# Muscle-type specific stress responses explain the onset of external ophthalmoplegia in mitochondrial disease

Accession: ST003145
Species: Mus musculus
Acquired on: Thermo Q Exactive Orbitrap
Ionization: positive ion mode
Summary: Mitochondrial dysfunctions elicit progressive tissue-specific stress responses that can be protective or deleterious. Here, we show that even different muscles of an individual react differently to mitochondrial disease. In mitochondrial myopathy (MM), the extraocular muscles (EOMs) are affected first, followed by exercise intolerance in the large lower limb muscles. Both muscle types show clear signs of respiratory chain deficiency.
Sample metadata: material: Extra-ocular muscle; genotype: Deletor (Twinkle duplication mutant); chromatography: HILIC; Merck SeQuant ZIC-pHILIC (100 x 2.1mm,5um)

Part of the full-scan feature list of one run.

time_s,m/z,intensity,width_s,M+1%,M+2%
4,464.373,1.1e5,19,-,-
6,167.154,2.9e5,20,12,-
28,104.071,1.3e6,11,-,-
28,132.077,4.9e5,5,-,-
33,81.045,3.9e5,121,-,-
37,160.076,1.5e6,48,-,-
41,161.079,1.7e5,93,-,-
47,104.071,1.4e6,20,-,-
58,144.982,3.8e5,81,-,-
60,104.071,1.4e6,16,-,-
61,193.134,1.8e5,121,-,-
61,182.165,1.5e5,112,-,-
61,313.176,1.1e5,122,-,-
68,186.222,2.6e5,85,-,-
70,83.060,2.3e6,7,-,-
78,228.232,1.0e5,124,-,-
83,72.081,3.3e5,57,-,-
84,104.071,1.7e6,24,-,-
84,114.066,1.2e6,25,-,-
84,82.053,1.0e6,27,-,-
92,146.980,1.9e5,116,-,-
94,132.077,2.7e5,5,-,-
97,104.071,1.6e6,18,-,-
97,82.053,9.6e5,14,-,-
97,144.982,3.9e5,35,5,-
101,234.077,3.8e5,110,-,-
104,114.066,1.1e6,26,-,-
104,88.076,6.3e5,26,-,-
104,250.051,4.7e5,108,-,-
107,331.002,1.2e5,125,-,-
109,83.060,2.1e6,7,-,-
109,82.053,9.5e5,18,-,-
110,104.071,1.5e6,10,-,-
120,104.107,1.6e5,13,-,-
121,520.355,1.0e5,6,-,-
122,323.528,3.5e5,8,38,-
122,328.200,3.2e5,8,70,-
122,472.436,1.4e5,6,-,-
122,418.255,1.0e5,5,-,-
123,492.323,5.8e5,9,28,-
123,384.582,3.0e5,9,78,-
123,484.788,2.5e5,11,-,-
123,460.293,2.0e5,7,-,-
123,570.509,1.8e5,9,35,-
123,440.267,1.8e5,14,-,-
123,475.297,1.5e5,9,-,-
123,458.420,1.2e5,6,-,-
123,383.352,1.2e5,9,-,-
125,742.499,1.9e6,9,47,12
125,350.206,1.8e6,7,46,-
125,290.189,1.5e6,7,62,-
125,79.494,6.8e5,5,-,-
125,294.861,4.3e5,7,-,-
125,491.796,4.2e5,7,53,-
125,444.405,2.8e5,13,22,-
125,332.184,2.7e5,6,32,-
125,304.864,2.5e5,8,-,-
125,338.203,2.3e5,6,-,-
125,442.388,1.8e5,8,-,-
125,342.875,1.6e5,8,-,-
125,800.504,1.5e5,12,-,-
125,333.206,1.3e5,4,-,-
125,278.174,1.3e5,5,-,-
125,542.478,1.1e5,6,-,-
125,484.275,9.6e4,5,-,-
126,293.191,2.4e6,15,39,-
126,434.780,1.6e6,12,48,-
126,427.378,4.6e5,10,-,-
126,343.199,4.4e5,7,-,-
126,399.347,3.1e5,13,-,-
126,708.511,2.9e5,7,47,-
126,365.212,2.3e5,8,-,-
126,372.721,1.1e5,5,-,-
127,357.214,1.1e6,7,37,-
127,515.290,8.8e5,16,-,-
127,532.316,8.3e5,14,-,-
127,355.320,4.5e5,17,-,-
127,699.406,3.0e5,8,53,-
127,755.493,2.9e5,8,-,-
127,498.803,2.8e5,10,-,-
127,436.283,2.0e5,8,-,-
127,429.236,1.7e5,6,-,-
127,647.457,1.6e5,6,-,-
127,386.363,1.5e5,8,-,-
127,736.400,1.2e5,6,-,-
128,473.191,1.3e6,15,34,-
128,79.607,8.8e5,14,-,-
128,344.316,8.6e5,30,-,-
128,75.608,3.9e5,9,-,-
128,736.541,3.9e5,7,57,-
128,713.456,3.2e5,13,-,-
128,728.447,3.1e5,10,-,-
128,59.573,2.6e5,7,-,-
128,369.336,2.4e5,10,-,-
128,441.394,1.5e5,8,-,-
128,514.447,1.2e5,7,-,-
129,79.494,1.6e6,14,-,-
129,327.289,1.5e6,20,23,-
129,730.463,1.1e6,16,-,-
129,141.066,9.7e5,17,-,-
